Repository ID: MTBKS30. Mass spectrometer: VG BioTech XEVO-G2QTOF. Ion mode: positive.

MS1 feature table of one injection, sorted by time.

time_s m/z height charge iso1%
726 367.190 3.3e2 - -
726 200.128 2.9e2 - -
726 236.969 1.7e2 - -
726 277.106 1.6e2 - -
726 728.571 1.4e2 - -
726 231.096 3.1e2 - -
726 242.284 2.9e2 - -
726 102.074 1.3e2 - -
727 200.164 2.8e2 - -
727 441.334 2.6e2 - -
727 429.241 2.0e2 - -
727 184.987 1.5e2 - -
727 838.582 2.1e2 - -
727 677.462 1.7e2 - -
728 881.600 1.9e2 - -
728 242.279 1.5e2 - -
728 335.197 4.9e2 - -
728 184.134 2.6e2 - -
728 529.390 1.8e2 - -
728 242.289 1.4e2 - -
729 207.156 3.4e2 - -
729 140.107 2.4e2 - -
729 525.237 2.2e2 - -
729 467.338 1.9e2 - -
729 100.076 1.9e2 - -
729 353.213 1.8e2 - -
729 809.527 1.6e2 - -
729 189.959 1.6e2 - -
730 182.191 3.0e2 - -
730 185.119 1.3e2 - -
730 365.171 3.3e2 - -
730 233.077 2.7e2 - -
730 347.187 2.4e2 - -
730 413.173 1.5e2 - -
731 363.154 3.0e2 - -
731 124.085 2.8e2 - -
731 111.018 2.5e2 - -
731 170.099 1.9e2 - -
731 122.924 1.8e2 - -
731 275.121 1.6e2 - -
733 289.142 6.3e2 1 22
733 349.179 5.1e2 - -
733 112.086 3.5e2 - -
733 236.963 3.1e2 - -
733 200.124 3.0e2 - -
733 143.122 1.6e2 - -
733 284.337 1.5e2 - -
733 279.095 1.4e2 - -
733 142.099 2.0e2 - -
733 136.018 1.6e2 - -
733 369.197 1.3e2 - -
733 347.180 1.3e2 - -
734 234.963 4.5e2 - -
734 525.227 4.2e2 - -
734 146.978 3.4e2 - -
734 170.096 2.2e2 - -
734 251.184 1.8e2 - -
734 525.211 1.4e2 - -
734 354.407 4.3e2 - -
734 275.125 1.8e2 - -
734 425.163 1.6e2 - -
734 191.960 1.6e2 - -
735 354.413 4.7e2 - -
735 236.959 3.3e2 - -
735 184.982 2.3e2 - -
735 365.165 3.5e2 - -
735 200.167 2.5e2 - -
735 527.240 1.4e2 - -
736 240.161 4.2e2 - -
736 429.236 1.8e2 - -
737 111.021 3.1e2 - -
737 86.079 1.3e2 - -
737 399.203 1.3e2 - -
737 207.162 2.0e2 - -
737 235.180 1.9e2 - -
737 853.559 1.4e2 - -
737 102.074 1.3e2 - -
739 234.963 4.2e2 - -
739 231.108 1.3e2 - -
739 336.206 1.3e2 - -
739 245.110 6.0e2 - -
739 146.981 3.5e2 - -
739 233.077 2.2e2 - -
741 381.166 2.3e2 - -
741 226.186 2.1e2 - -
741 337.218 1.8e2 - -
741 255.156 1.2e2 - -
742 103.131 1.5e2 - -
742 422.306 1.3e2 - -
742 353.204 2.8e2 - -
742 565.152 1.6e2 - -
743 251.186 3.1e2 - -
743 365.172 2.5e2 - -
743 338.339 2.0e2 - -
743 112.017 1.8e2 - -
743 541.223 1.8e2 - -
743 273.111 1.4e2 - -
744 226.176 3.9e2 - -
744 142.096 1.7e2 - -
744 122.922 1.3e2 - -
744 349.183 4.0e2 1 29
744 207.157 3.2e2 - -
744 121.065 2.1e2 - -
744 246.116 2.0e2 - -
744 102.091 1.6e2 - -
744 100.074 1.5e2 - -
744 110.520 1.4e2 - -
745 124.086 4.9e2 - -
745 367.188 3.1e2 - -
745 391.286 2.2e2 - -
745 191.963 1.8e2 - -
745 290.148 1.3e2 - -
745 111.090 1.2e2 - -
745 198.151 1.2e2 - -
745 236.962 4.4e2 - -
745 363.151 2.6e2 - -
745 136.021 1.9e2 - -
745 247.114 1.5e2 - -
746 381.170 2.5e2 - -
746 337.212 1.8e2 - -
746 284.333 1.7e2 - -
746 809.548 1.4e2 - -
746 353.218 1.4e2 - -
747 235.181 2.8e2 - -
747 184.981 1.6e2 - -
747 103.955 1.4e2 - -
749 559.096 4.5e2 - -
749 569.355 2.2e2 - -
749 321.142 1.4e2 - -
749 425.146 1.4e2 - -
749 254.164 1.2e2 - -
750 558.095 7.0e2 - -
750 381.162 1.7e2 - -
751 349.175 3.8e2 - -
751 236.145 2.4e2 - -
751 242.285 2.4e2 - -
751 560.097 2.3e2 - -
751 179.061 1.3e2 - -
751 102.075 1.4e2 - -
751 525.211 1.3e2 - -
752 537.163 2.4e2 - -
752 89.505 1.6e2 - -
752 413.169 1.3e2 - -
752 354.410 5.8e2 - -
752 202.180 4.0e2 - -
752 517.303 1.4e2 - -
753 525.227 2.4e2 - -
753 365.167 2.4e2 - -
753 231.103 2.3e2 - -
753 335.194 3.6e2 - -
753 121.062 2.2e2 - -
753 353.210 1.9e2 - -
753 284.333 1.9e2 - -
753 379.154 1.3e2 - -
754 146.980 5.8e2 - -
754 525.234 2.8e2 - -
754 236.137 2.2e2 - -
754 235.178 2.1e2 - -
754 182.188 1.5e2 - -
755 130.158 5.2e2 - -
755 143.127 3.5e2 - -
755 141.960 3.4e2 - -
755 536.161 2.1e2 - -
755 153.138 7.9e2 - -
755 254.155 3.3e2 - -
755 351.197 2.8e2 - -
755 231.096 1.6e2 - -
757 226.180 5.5e2 - -
757 254.152 4.7e2 - -
757 381.168 1.8e2 - -
757 140.106 1.5e2 - -
758 112.087 7.7e2 - -
758 289.139 5.2e2 - -
758 170.099 2.1e2 - -
758 183.989 1.6e2 - -
758 111.093 1.4e2 - -
758 234.961 5.1e2 - -
758 184.132 4.0e2 - -
758 202.177 3.7e2 - -
758 200.165 2.2e2 - -
758 235.182 1.5e2 - -
759 240.157 4.4e2 - -
759 158.112 2.3e2 - -
759 103.130 1.6e2 - -
759 273.165 1.4e2 - -
759 241.163 1.4e2 - -
759 86.079 1.3e2 - -
759 399.185 1.3e2 - -
760 233.081 2.4e2 - -
760 231.099 1.9e2 - -
760 351.179 1.6e2 - -
760 112.020 1.5e2 - -
760 383.182 1.4e2 - -
761 367.183 2.2e2 - -
761 321.129 1.8e2 - -
762 129.107 1.9e2 - -
763 124.086 4.6e2 - -
763 351.200 2.5e2 - -
763 347.182 1.7e2 - -
763 349.183 2.5e2 - -
765 104.108 4.9e2 - -
765 275.125 2.0e2 - -
767 224.988 5.7e2 - -
767 140.106 2.9e2 - -
767 146.986 1.7e2 - -
768 163.039 6.7e2 - -
768 89.505 6.2e2 - -
768 141.958 5.9e2 - -
768 200.024 5.3e2 - -
768 109.521 3.7e2 - -
768 611.170 2.4e2 - -
768 117.960 2.1e2 - -
768 286.905 1.7e2 - -
768 304.891 1.5e2 - -
769 99.511 3.2e2 - -
769 290.014 1.8e2 - -
770 102.033 3.8e2 - -
770 181.984 1.9e2 - -
770 137.966 1.8e2 - -
771 169.977 5.1e2 - -
771 169.085 3.0e2 - -
771 108.962 1.9e2 - -
771 188.964 1.6e2 - -
771 151.979 1.2e2 - -
772 130.007 6.5e2 - -
772 169.082 2.8e2 - -
772 140.952 2.3e2 - -
772 166.983 2.2e2 - -
772 258.909 2.1e2 - -
772 196.992 2.1e2 - -
773 176.951 6.4e2 - -
773 183.962 2.1e2 - -
774 167.997 5.7e2 - -
774 172.956 5.3e2 - -
774 125.965 2.3e2 - -
774 186.955 2.0e2 - -
774 258.888 3.0e2 - -
775 256.917 8.0e2 - -
775 284.911 5.9e2 - -
775 160.983 2.8e2 - -
775 125.961 2.2e2 - -
775 201.975 2.0e2 - -
775 146.978 1.7e2 - -
775 201.933 1.5e2 - -
775 242.978 1.4e2 - -
775 171.151 1.2e2 - -
775 256.914 6.3e2 - -
775 353.833 2.9e2 - -
775 356.834 1.6e2 - -
775 166.979 1.3e2 - -
775 249.915 2.5e2 - -
775 171.993 2.0e2 - -
775 255.921 1.8e2 - -
775 199.977 1.5e2 - -
775 188.958 1.2e2 - -
775 126.971 7.5e2 - -
775 229.932 3.5e2 - -
775 258.884 3.0e2 - -
775 153.128 1.4e2 - -
776 165.982 6.7e2 - -
776 354.842 3.2e2 - -
776 253.907 2.4e2 - -
776 243.887 2.1e2 - -
776 190.956 2.0e2 - -
776 147.929 1.6e2 - -
776 168.997 1.3e2 - -
776 149.987 4.7e2 - -
776 144.981 4.3e2 - -
776 143.039 4.3e2 - -
776 110.520 2.7e2 - -
776 181.977 2.0e2 - -
776 137.964 2.0e2 - -
776 166.984 1.7e2 - -
777 254.915 7.0e2 - -
777 242.984 2.7e2 - -
777 213.886 1.7e2 - -
777 186.983 3.3e2 - -
777 102.012 3.1e2 - -
777 283.912 2.2e2 - -
777 140.948 1.9e2 - -
777 143.962 1.4e2 - -
777 280.913 1.3e2 - -
778 90.503 3.3e2 - -
778 149.933 1.4e2 - -
778 110.521 5.4e2 - -
778 90.507 3.2e2 - -
778 142.989 1.3e2 - -
779 127.970 1.8e2 - -
780 274.860 1.8e2 - -
780 242.884 1.7e2 - -
780 155.968 1.4e2 - -
780 96.964 1.3e2 - -
780 169.963 4.2e2 - -
780 143.044 3.9e2 - -
780 242.890 1.7e2 - -
780 111.983 1.5e2 - -
780 200.971 1.4e2 - -
782 110.519 7.1e2 - -
782 98.511 4.9e2 - -
782 111.521 3.1e2 - -
782 90.007 2.2e2 - -
782 91.501 2.1e2 - -
782 137.988 1.9e2 - -
782 234.944 1.9e2 - -
782 152.994 1.5e2 - -
784 109.021 2.1e2 - -
784 96.960 2.0e2 - -
784 202.952 3.3e2 - -
784 147.929 2.4e2 - -
784 149.986 1.8e2 - -
785 242.982 2.6e2 - -
785 112.520 1.3e2 - -
786 159.963 4.7e2 - -
786 139.986 3.4e2 - -
786 183.986 3.3e2 - -
786 97.969 1.6e2 - -
786 234.949 1.5e2 - -
786 154.967 4.5e2 - -
786 156.989 2.0e2 - -
786 147.966 1.5e2 - -
787 199.987 4.8e2 - -
787 178.988 1.6e2 - -
788 169.966 2.7e2 2 35
788 193.927 2.0e2 - -
790 183.991 2.2e2 - -
790 114.969 1.7e2 - -
791 186.982 2.6e2 - -
791 145.954 1.8e2 - -
791 88.507 1.5e2 - -
791 142.954 1.4e2 - -
792 142.962 3.4e2 - -
792 195.996 2.8e2 - -
792 241.886 2.6e2 - -
792 236.939 1.8e2 - -
792 96.961 3.3e2 - -
792 145.930 2.4e2 - -
792 131.971 1.3e2 - -
793 234.954 1.8e2 - -
793 112.956 1.6e2 - -
793 187.958 1.5e2 - -
793 304.890 1.3e2 - -
793 258.884 3.2e2 - -
793 163.938 2.3e2 - -
794 303.884 2.0e2 - -
794 128.970 2.2e2 - -
794 195.994 1.9e2 - -
794 130.012 1.5e2 - -
795 111.983 1.3e2 - -
795 275.895 1.3e2 - -
795 140.996 1.6e2 - -
796 111.967 1.4e2 - -
796 145.934 1.3e2 - -
797 154.968 2.6e2 - -
797 143.963 2.2e2 - -
797 186.986 2.0e2 - -
797 195.990 1.7e2 - -
799 258.883 3.4e2 - -
799 131.930 1.7e2 - -
799 156.965 4.0e2 - -
800 241.885 1.9e2 - -
800 184.963 1.6e2 - -
801 97.968 4.7e2 - -
801 126.955 1.2e2 - -
801 117.933 2.4e2 - -
801 208.944 1.9e2 - -
801 180.986 1.7e2 - -
803 129.954 1.6e2 - -
803 187.962 1.6e2 - -
803 89.508 2.4e2 - -
803 193.925 1.9e2 - -
803 145.924 1.3e2 - -
804 97.963 1.3e2 - -
804 112.017 1.9e2 - -
804 161.965 1.6e2 - -
804 236.939 1.6e2 - -
804 276.896 1.6e2 - -
805 183.987 2.7e2 - -
807 142.957 3.7e2 - -
807 143.957 3.6e2 - -
808 182.961 3.7e2 - -
808 146.937 1.7e2 - -
808 161.970 1.5e2 - -
808 186.978 1.8e2 - -
809 171.996 2.0e2 - -
809 97.968 4.2e2 - -
809 89.505 2.4e2 - -
809 145.955 2.1e2 - -
810 118.940 4.2e2 - -
810 117.934 2.9e2 - -
810 114.972 1.8e2 - -
810 187.959 1.4e2 - -
810 172.979 1.3e2 - -
811 112.955 1.7e2 - -
812 154.992 1.9e2 - -
812 241.880 1.4e2 - -
812 160.970 1.4e2 - -
812 276.896 1.3e2 - -
812 157.997 2.0e2 - -
812 102.013 1.6e2 - -
812 258.891 1.4e2 - -
